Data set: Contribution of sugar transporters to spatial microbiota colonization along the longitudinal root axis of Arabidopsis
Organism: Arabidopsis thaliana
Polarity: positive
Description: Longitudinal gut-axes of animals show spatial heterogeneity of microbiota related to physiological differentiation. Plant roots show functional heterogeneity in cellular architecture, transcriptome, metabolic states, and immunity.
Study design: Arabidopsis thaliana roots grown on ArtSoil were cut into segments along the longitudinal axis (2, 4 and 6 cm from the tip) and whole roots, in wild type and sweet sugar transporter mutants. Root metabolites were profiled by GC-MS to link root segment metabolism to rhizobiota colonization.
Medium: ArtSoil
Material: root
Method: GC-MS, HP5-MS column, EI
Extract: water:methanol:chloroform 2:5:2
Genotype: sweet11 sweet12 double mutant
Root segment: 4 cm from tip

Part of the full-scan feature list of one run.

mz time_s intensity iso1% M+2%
333.1 933 1.2e4 - -
73.1 938 2.4e5 11 -
132.0 938 2.3e5 - -
75.0 938 1.9e5 8 -
129.0 938 1.7e5 14 -
145.1 938 1.5e5 14 -
131.0 938 7.1e4 - -
133.0 938 4.8e4 - -
269.2 938 3.0e4 24 23
83.1 938 2.1e4 - -
97.1 938 1.9e4 - -
185.1 938 1.9e4 16 -
95.1 938 1.8e4 - -
159.1 938 1.6e4 19 8
143.0 938 1.5e4 - -
134.0 938 1.5e4 - -
171.1 938 1.2e4 20 -
313.2 938 5.6e5 25 7
117.0 938 4.2e5 10 4
201.1 938 5.2e4 17 6
328.3 938 5.1e4 27 8
69.0 938 3.4e4 - -
285.2 938 3.2e4 25 7
116.0 938 2.3e4 - -
187.1 938 1.9e4 - -
98.1 938 1.6e4 - -
243.1 938 1.6e4 24 7
81.1 938 1.5e4 - -
259.1 956 2.5e4 23 10
189.1 956 1.4e4 21 -
258.1 960 1.8e4 - -
305.1 975 1.5e5 31 15
217.1 975 1.5e5 21 10
73.1 975 9.3e4 9 -
318.1 975 8.2e4 - -
191.1 975 7.3e4 19 10
319.1 975 3.7e4 - -
265.1 975 3.4e4 26 18
204.1 975 3.1e4 25 11
320.1 975 1.6e4 26 10
129.0 975 1.6e4 - -
133.0 975 1.5e4 - -
432.2 975 1.5e4 - -
103.0 975 1.4e4 12 -
367.2 975 1.4e4 33 24
433.2 975 1.3e4 - -
221.1 975 1.7e4 - -
355.1 976 2.8e4 39 25
281.0 976 1.5e4 27 18
337.2 1012 1.5e4 30 -
333.1 1018 1.3e4 30 -
357.2 1019 1.2e4 35 15
117.0 1023 4.9e5 10 4
132.0 1023 2.9e5 - -
73.1 1023 2.6e5 11 -
129.0 1023 2.0e5 13 -
145.0 1023 2.0e5 14 -
75.0 1023 2.0e5 8 7
201.1 1023 7.3e4 - -
131.0 1023 7.3e4 - -
133.0 1023 6.2e4 - -
69.1 1023 4.2e4 - -
313.2 1023 4.1e4 26 -
297.3 1023 3.6e4 29 -
83.1 1023 2.8e4 - -
97.1 1023 2.6e4 - -
116.0 1023 2.5e4 - -
185.1 1023 2.4e4 22 -
187.1 1023 2.4e4 - -
257.2 1023 2.3e4 26 7
95.1 1023 2.3e4 - -
98.1 1023 2.1e4 - -
159.1 1023 2.1e4 17 6
81.1 1023 1.9e4 - -
143.0 1023 1.8e4 - -
134.0 1023 1.7e4 - -
111.1 1023 1.6e4 - -
71.1 1023 1.5e4 - -
67.1 1023 1.4e4 - -
171.0 1023 1.3e4 19 -
341.3 1023 6.6e5 27 7
356.3 1023 8.9e4 29 8
271.2 1023 1.3e4 28 11
202.1 1025 3.1e4 20 -
299.1 1026 3.7e4 26 13
227.0 1026 3.1e4 23 -
315.1 1026 2.2e4 27 29
211.0 1026 2.1e4 15 -
243.1 1026 1.8e4 - -
191.1 1026 1.3e4 21 20
156.0 1027 1.3e4 - -
414.2 1027 6.0e4 36 17
242.1 1027 2.0e4 - -
333.1 1032 1.2e4 - -
355.1 1037 2.3e4 32 23
429.1 1037 2.2e4 - -
221.1 1037 1.7e4 24 16
281.0 1037 1.4e4 32 18
218.1 1043 1.3e4 23 10
73.1 1075 3.8e4 - -
299.1 1075 2.5e4 28 14
387.1 1075 2.2e4 34 21
73.1 1094 3.7e4 - -
281.0 1094 2.6e4 27 20
221.1 1094 2.5e4 24 15
429.1 1094 2.3e4 - -
355.1 1094 2.3e4 35 26
318.1 1113 1.3e4 33 13
204.1 1140 4.1e4 22 10
217.1 1142 1.4e4 - -
73.1 1148 4.1e4 11 -
221.1 1148 3.8e4 24 17
281.0 1148 3.7e4 28 20
355.1 1148 5.0e4 34 26
429.1 1148 2.5e4 46 27
295.1 1148 1.3e4 28 18
186.1 1171 2.8e4 16 6
361.2 1198 9.9e5 33 16
217.1 1198 3.3e5 24 11
73.1 1198 2.8e5 9 -
437.2 1198 1.6e5 38 22
271.1 1198 1.3e5 24 12
169.0 1198 1.1e5 15 8
103.0 1198 7.9e4 10 5
243.1 1198 7.4e4 23 29
129.0 1198 7.2e4 15 28
451.2 1198 6.5e4 41 21
319.2 1198 6.0e4 - -
191.1 1198 5.6e4 18 12
204.1 1198 3.6e4 - -
331.1 1198 3.2e4 32 23
205.1 1198 3.0e4 - -
149.0 1198 2.7e4 13 9
230.1 1198 2.7e4 - -
189.0 1198 2.4e4 - -
320.2 1198 2.3e4 - -
133.0 1198 2.2e4 18 15
229.1 1198 2.1e4 - -
257.1 1198 2.0e4 23 -
117.0 1198 1.9e4 12 18
231.1 1198 1.8e4 - -
157.1 1198 1.7e4 15 17
341.0 1198 1.6e4 33 24
143.0 1198 1.4e4 15 -
155.0 1198 1.3e4 - -
259.1 1198 1.2e4 24 13
305.1 1198 1.2e4 - -
355.1 1198 7.6e4 35 24
221.1 1198 6.8e4 25 13
429.1 1198 5.8e4 41 -
281.0 1198 4.8e4 27 18
295.1 1198 1.9e4 31 21
431.1 1198 1.8e4 30 16
503.1 1198 1.3e4 50 -
239.2 1201 1.5e4 20 -
239.2 1206 1.9e4 21 4
185.1 1234 4.3e4 11 2
204.1 1240 2.5e4 23 12
361.2 1240 1.9e4 31 18
217.1 1240 1.4e4 - -
221.1 1244 5.5e4 23 13
73.1 1244 4.7e4 - -
355.1 1244 5.5e4 36 23
429.1 1244 4.9e4 39 28
281.0 1244 4.8e4 28 17
295.1 1244 1.8e4 - -
503.2 1244 1.6e4 53 -
341.0 1244 1.4e4 33 30
267.2 1267 2.1e4 21 -
201.1 1272 1.4e4 19 -
267.2 1272 2.4e4 23 -
204.1 1284 1.2e4 - -
73.1 1288 4.5e4 - -
355.1 1288 5.3e4 35 24
221.1 1288 5.1e4 24 14
281.0 1288 4.8e4 28 18
429.1 1288 3.7e4 42 29
295.1 1288 1.7e4 30 23
503.1 1288 1.4e4 51 -
341.0 1288 1.4e4 36 28
204.1 1297 2.4e4 - -
217.1 1298 2.0e4 - -
191.0 1298 1.8e4 - -
73.1 1317 9.5e4 11 -
324.2 1317 8.6e4 30 11
361.2 1317 7.7e4 33 17
217.1 1317 7.0e4 24 15
169.0 1317 2.5e4 16 11
271.1 1317 2.5e4 25 13
129.1 1317 2.4e4 18 -
243.1 1317 2.2e4 27 -
103.0 1317 2.1e4 15 -
205.1 1317 1.4e4 - -
450.2 1317 1.7e4 44 25
204.1 1320 1.2e5 21 9
191.1 1320 2.7e4 18 -
354.2 1329 1.7e4 - -
73.1 1329 5.4e4 - -
341.0 1329 1.4e4 36 28
355.1 1329 5.6e4 35 25
